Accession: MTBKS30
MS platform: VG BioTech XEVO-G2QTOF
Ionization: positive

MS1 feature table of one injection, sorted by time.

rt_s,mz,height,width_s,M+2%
159,449.040,7.9e2,2,-
159,408.014,7.5e2,2,-
159,157.049,4.9e2,3,-
159,224.127,3.9e2,2,-
159,760.091,4.3e2,1,-
159,409.018,3.9e2,2,-
159,761.101,3.6e2,2,-
159,391.044,7.1e2,1,-
159,394.054,4.4e2,1,-
160,180.039,4.8e2,2,-
160,1117.224,8.5e2,1,-
160,1063.281,3.9e2,2,-
160,762.102,9.6e2,2,-
160,763.114,7.8e2,2,-
160,288.015,6.1e2,1,-
160,266.160,6.7e2,1,-
160,762.125,4.7e2,2,-
160,135.043,7.3e2,3,-
160,398.146,6.7e2,3,-
161,495.236,7.1e2,3,-
161,391.042,6.9e2,1,-
161,1115.205,1.0e3,1,-
161,338.096,8.9e2,3,-
161,395.061,4.2e2,3,-
161,728.173,3.7e2,4,-
161,497.108,9.0e2,2,-
161,394.063,7.5e2,1,-
161,516.125,4.2e2,1,-
161,177.055,9.2e2,3,-
161,1471.302,6.5e2,2,-
161,495.226,4.3e2,1,-
162,1119.214,4.3e2,2,-
162,182.053,4.6e2,4,-
162,601.084,5.2e2,2,-
162,500.127,5.0e2,2,-
162,448.198,9.2e2,2,-
162,707.182,1.0e3,4,-
162,551.119,3.8e2,1,-
162,762.096,5.4e2,1,-
162,1063.302,5.3e2,1,-
162,871.214,5.1e2,1,-
162,1471.327,4.9e2,3,-
162,601.090,4.6e2,1,-
162,307.083,4.0e2,2,-
162,516.130,3.9e2,2,-
163,1115.184,6.0e2,3,-
163,288.018,5.4e2,3,-
163,1114.190,4.0e2,2,-
163,516.119,4.4e2,1,-
163,1471.281,4.3e2,1,-
163,321.147,5.1e2,1,-
163,763.103,4.9e2,1,-
163,497.112,4.0e2,1,-
163,871.233,6.7e2,1,-
163,1063.284,5.1e2,0,-
163,692.188,9.3e2,1,-
163,339.156,3.9e2,2,-
163,747.161,4.8e2,1,-
164,707.196,4.9e2,1,-
164,408.013,4.4e2,1,-
164,1116.213,8.4e2,1,-
164,707.172,5.3e2,1,-
164,853.212,4.9e2,1,-
164,394.065,4.7e2,1,-
164,182.985,3.7e2,1,-
164,113.060,3.5e2,1,-
164,1118.230,3.5e2,1,-
164,335.078,5.5e2,3,-
164,518.136,3.6e2,1,-
165,705.164,4.7e2,1,-
165,689.167,4.6e2,1,-
165,693.201,6.2e2,3,-
165,337.088,4.2e2,1,-
165,273.057,5.1e2,1,-
165,705.176,4.9e2,1,-
165,265.154,5.4e2,1,-
165,273.061,4.5e2,2,-
165,308.176,4.5e2,1,-
165,747.152,5.9e2,2,-
166,710.205,3.9e2,2,-
166,141.958,4.0e2,1,-
166,747.159,4.1e2,1,-
166,166.087,3.7e2,2,-
166,689.169,5.8e2,1,-
166,705.165,5.7e2,1,84
166,693.198,5.7e2,1,-
166,518.146,4.1e2,1,-
166,273.064,5.1e2,1,-
167,169.978,3.5e2,1,-
167,353.083,4.9e2,1,-
167,356.100,5.2e2,1,-
167,518.137,3.6e2,2,-
167,689.184,3.6e2,1,-
167,273.060,3.9e2,1,-
167,324.110,3.5e2,2,-
168,202.949,3.6e2,2,-
168,517.141,6.7e2,1,-
168,141.959,4.4e2,1,-
168,517.125,6.8e2,1,-
168,499.130,4.5e2,0,-
168,209.090,3.5e2,2,-
168,515.127,6.8e2,1,-
168,413.143,5.9e2,2,-
168,692.177,3.8e2,1,-
169,206.100,8.9e2,2,-
169,164.070,4.0e2,1,-
169,531.146,3.5e2,1,-
169,356.105,4.1e2,2,-
169,181.049,6.1e2,1,-
169,337.094,8.3e2,1,-
169,707.190,4.3e2,1,-
169,202.953,3.7e2,2,-
169,146.060,7.6e2,2,-
169,158.001,5.2e2,1,-
170,515.123,5.9e2,1,-
170,177.054,6.6e2,3,-
170,692.186,6.8e2,2,-
170,281.099,5.4e2,1,-
170,186.956,5.2e2,1,-
170,337.090,9.4e2,3,-
170,137.060,4.8e2,2,-
170,710.207,4.6e2,1,-
170,273.059,4.5e2,0,-
170,396.128,3.9e2,1,-
170,110.018,4.5e2,1,-
171,135.043,5.4e2,3,-
171,515.117,8.3e2,2,-
171,344.111,6.1e2,1,-
171,343.082,5.5e2,4,-
171,128.952,3.9e2,1,-
171,341.088,8.6e2,2,-
171,137.058,4.0e2,2,-
171,181.050,4.7e2,1,-
171,169.976,4.4e2,2,-
171,157.050,3.7e2,1,-
171,341.083,6.8e2,2,-
171,157.999,3.9e2,1,-
171,692.202,5.1e2,2,-
172,705.172,4.2e2,1,-
172,709.212,7.0e2,1,-
172,465.099,5.9e2,1,-
172,164.043,5.4e2,1,-
172,111.019,4.6e2,3,-
172,344.114,7.0e2,2,-
173,710.208,5.9e2,1,-
173,242.141,4.8e2,3,-
173,186.955,3.7e2,1,-
173,337.092,4.8e2,1,-
173,355.098,7.3e2,1,-
174,775.230,6.7e2,1,-
174,344.115,4.5e2,2,-
174,627.143,3.5e2,1,-
174,517.130,7.4e2,1,-
174,169.978,3.8e2,2,-
174,202.949,3.6e2,1,-
174,705.167,5.2e2,2,-
174,341.084,3.7e2,1,-
175,110.020,5.1e2,3,-
175,182.984,3.6e2,6,-
175,710.198,6.5e2,2,-
175,707.180,7.3e2,2,-
175,611.160,4.1e2,1,-
175,689.173,4.1e2,2,-
176,776.214,3.8e2,2,-
176,447.114,7.1e2,1,-
176,692.188,9.8e2,1,-
176,628.156,4.5e2,1,-
176,611.168,3.6e2,2,-
176,128.950,5.1e2,7,-
177,707.189,6.0e2,1,-
177,689.164,5.5e2,1,-
177,386.203,3.8e2,2,-
177,465.105,7.3e2,2,-
177,705.166,4.3e2,2,-
177,509.218,3.5e2,1,-
177,465.093,3.6e2,1,-
177,407.129,6.9e2,2,-
178,205.123,4.0e2,2,-
178,141.958,4.3e2,2,-
178,169.976,3.8e2,3,-
178,447.111,5.5e2,2,-
178,319.154,6.2e2,1,-
178,111.020,3.8e2,1,-
178,709.219,5.1e2,1,39
178,709.195,9.3e2,2,-
179,387.196,4.1e2,1,-
179,128.948,4.8e2,1,-
179,130.966,6.0e2,5,-
179,319.147,4.8e2,1,-
179,387.203,5.0e2,1,-
179,139.038,4.5e2,2,-
180,691.177,8.6e2,1,-
180,169.976,5.8e2,1,-
180,691.199,9.5e2,2,-
180,774.210,3.8e2,1,-
180,202.950,4.1e2,2,-
180,515.124,8.8e2,1,-
181,325.068,6.5e2,1,-
181,158.002,6.1e2,5,-
181,130.159,4.7e2,3,-
181,517.125,4.2e2,1,-
181,387.204,4.0e2,1,-
181,709.204,5.9e2,2,-
181,709.184,3.8e2,3,-
182,339.107,8.7e2,1,-
182,325.071,8.7e2,1,-
182,613.156,4.4e2,1,-
182,318.155,4.3e2,1,-
182,613.173,3.8e2,1,-
182,197.085,3.8e2,1,-
182,795.177,7.6e2,1,-
182,325.044,4.0e2,1,-
182,318.152,5.3e2,1,-
183,377.062,9.4e2,2,-
183,318.155,4.8e2,1,-
183,325.049,4.2e2,2,-
183,596.169,9.1e2,3,-
183,443.226,3.6e2,2,-
183,130.968,3.7e2,1,-
184,353.198,4.9e2,1,-
184,353.191,4.5e2,1,-
184,354.088,4.1e2,1,-
185,173.132,5.6e2,2,-
185,209.154,7.3e2,2,-
185,181.050,6.1e2,2,-
185,400.160,4.8e2,3,-
185,176.152,4.0e2,1,-
185,353.087,9.2e2,2,-
185,181.086,9.1e2,3,-
185,354.097,4.4e2,1,-
185,919.263,3.9e2,4,-
185,111.021,3.8e2,1,-
185,145.031,3.7e2,1,-
185,523.723,3.7e2,1,-
185,919.284,3.5e2,2,-
185,181.046,5.5e2,1,-
185,709.201,3.9e2,2,-
186,110.020,4.6e2,3,-
186,709.191,3.6e2,1,-
186,128.951,4.0e2,2,-
186,169.978,3.7e2,2,-
186,111.018,3.5e2,1,-
186,691.188,5.6e2,1,-
186,387.204,4.1e2,2,-
186,181.053,4.0e2,1,-
186,175.147,5.8e2,1,-
187,515.122,3.5e2,1,-
187,158.003,5.4e2,5,-
187,709.206,3.6e2,1,-
187,393.054,7.3e2,2,-
187,965.254,4.0e2,2,-
187,181.049,4.9e2,4,-
188,356.109,8.3e2,2,-
188,419.131,3.8e2,2,-
188,365.061,9.5e2,3,-
189,148.046,3.9e2,2,-
189,344.134,8.6e2,3,-
189,760.250,7.8e2,2,-
189,795.169,5.6e2,2,-
190,596.171,4.6e2,4,-
190,787.237,4.7e2,1,-
190,709.203,4.3e2,3,-
190,795.182,4.1e2,1,-
190,319.116,4.7e2,1,-
191,517.138,5.2e2,1,-
191,227.162,4.7e2,1,-
191,227.165,4.3e2,2,-
191,362.124,4.9e2,1,-
191,612.175,4.0e2,1,-
192,362.117,3.9e2,1,-
192,510.265,4.2e2,2,-
192,362.124,3.8e2,1,-
192,169.976,3.7e2,3,-
192,370.120,7.2e2,3,-
192,443.222,4.9e2,1,-
192,515.114,4.1e2,2,-
192,408.084,3.7e2,1,-
193,145.028,8.3e2,3,-
193,440.148,6.1e2,1,-
193,416.701,3.7e2,2,-
193,759.213,5.3e2,1,-
193,408.078,5.1e2,2,-
193,440.142,4.8e2,1,-
193,517.133,4.6e2,3,-
193,368.111,9.9e2,3,-
194,422.137,4.2e2,1,-
194,414.181,3.8e2,1,-
194,422.145,3.8e2,1,-
194,288.017,4.2e2,1,-
195,709.200,3.9e2,1,-
195,408.178,4.4e2,3,-
195,355.100,4.0e2,1,-
195,158.003,5.5e2,3,-
195,141.958,3.8e2,3,-
195,325.073,4.3e2,3,-
196,757.208,9.0e2,1,-
196,295.104,8.9e2,1,-
196,442.123,5.8e2,1,-
196,709.191,3.8e2,3,-
196,456.072,7.0e2,2,-
196,457.079,4.6e2,1,-
196,448.219,7.4e2,2,-
196,421.186,5.8e2,2,-
197,442.115,5.4e2,2,-
197,517.137,3.6e2,2,-
197,355.102,3.7e2,1,-
197,130.969,4.2e2,2,-
197,145.050,3.6e2,2,-
198,206.082,4.0e2,1,-
198,182.081,7.4e2,2,-
198,949.263,5.5e2,3,-
198,127.075,3.6e2,6,-
199,130.007,3.7e2,1,-
199,169.977,4.3e2,4,-
199,374.145,3.9e2,2,-
199,206.083,3.8e2,1,-
200,130.966,6.0e2,2,-
200,207.070,5.2e2,1,-
200,111.019,4.6e2,1,-
200,391.081,9.4e2,1,-
200,393.075,4.4e2,1,-
200,157.049,5.1e2,1,-
200,186.957,3.7e2,4,-
200,171.020,7.7e2,2,-
200,949.255,4.6e2,2,-
201,207.065,8.1e2,3,-
201,375.066,6.6e2,3,-
201,307.092,4.0e2,2,-
201,391.089,3.9e2,1,-
201,197.120,4.4e2,1,-
201,391.078,9.1e2,2,-
201,374.072,4.7e2,1,-
201,171.139,5.0e2,3,-
201,176.151,4.1e2,2,-
201,197.116,6.2e2,3,-
202,157.050,4.8e2,1,-
202,171.021,4.9e2,1,-
202,624.283,4.1e2,1,-
202,709.190,4.0e2,1,-
203,181.048,4.8e2,1,-
203,173.132,1.0e3,3,-
203,355.105,5.4e2,1,-
203,128.951,4.8e2,5,-
203,709.207,4.1e2,1,-
203,449.043,3.8e2,1,-
203,167.144,6.4e2,2,-
203,207.139,4.8e2,2,-
203,171.102,4.2e2,2,-
203,355.098,4.1e2,1,-
203,127.075,4.0e2,1,-
203,434.281,3.5e2,1,-
204,151.112,7.1e2,2,-
204,167.141,6.4e2,1,-
204,427.173,9.3e2,3,-
204,207.137,3.8e2,1,-
204,227.164,1.0e3,3,-
204,179.034,5.3e2,2,-
204,355.104,4.5e2,1,-
204,133.101,3.9e2,3,-
204,528.284,4.1e2,2,-
205,164.042,4.8e2,2,-
205,425.091,5.0e2,1,-
205,404.159,3.7e2,1,-
205,147.042,4.2e2,1,-
205,425.082,5.1e2,2,-
205,157.999,3.9e2,2,-
205,528.277,6.5e2,3,-
205,225.075,4.6e2,3,-
205,169.977,4.8e2,6,-
206,158.003,5.8e2,10,-
206,757.213,3.7e2,1,-
206,225.077,5.4e2,1,-
206,173.131,4.8e2,2,-
206,528.268,3.9e2,2,-
206,395.070,3.6e2,1,-
206,147.044,7.1e2,2,-
206,208.141,6.9e2,1,-
207,216.129,3.7e2,1,-
207,517.127,3.9e2,1,-
207,330.189,8.8e2,3,-
208,440.114,5.0e2,2,-
208,158.006,4.7e2,1,-
208,147.116,3.8e2,2,-
208,432.262,1.0e3,2,-
208,216.123,5.5e2,3,-
208,113.059,4.4e2,3,-
208,430.230,8.7e2,3,-
208,369.190,5.1e2,2,-
208,165.129,4.4e2,2,-
208,161.133,1.0e3,3,-
208,95.085,4.9e2,2,-
208,123.080,4.4e2,1,-
209,179.143,4.1e2,3,-
209,165.091,4.1e2,1,-
209,119.086,3.6e2,1,-
209,209.150,7.6e2,1,-
209,283.056,4.0e2,0,-
209,325.065,3.6e2,1,-
209,135.117,7.6e2,3,-
209,113.062,3.7e2,1,-
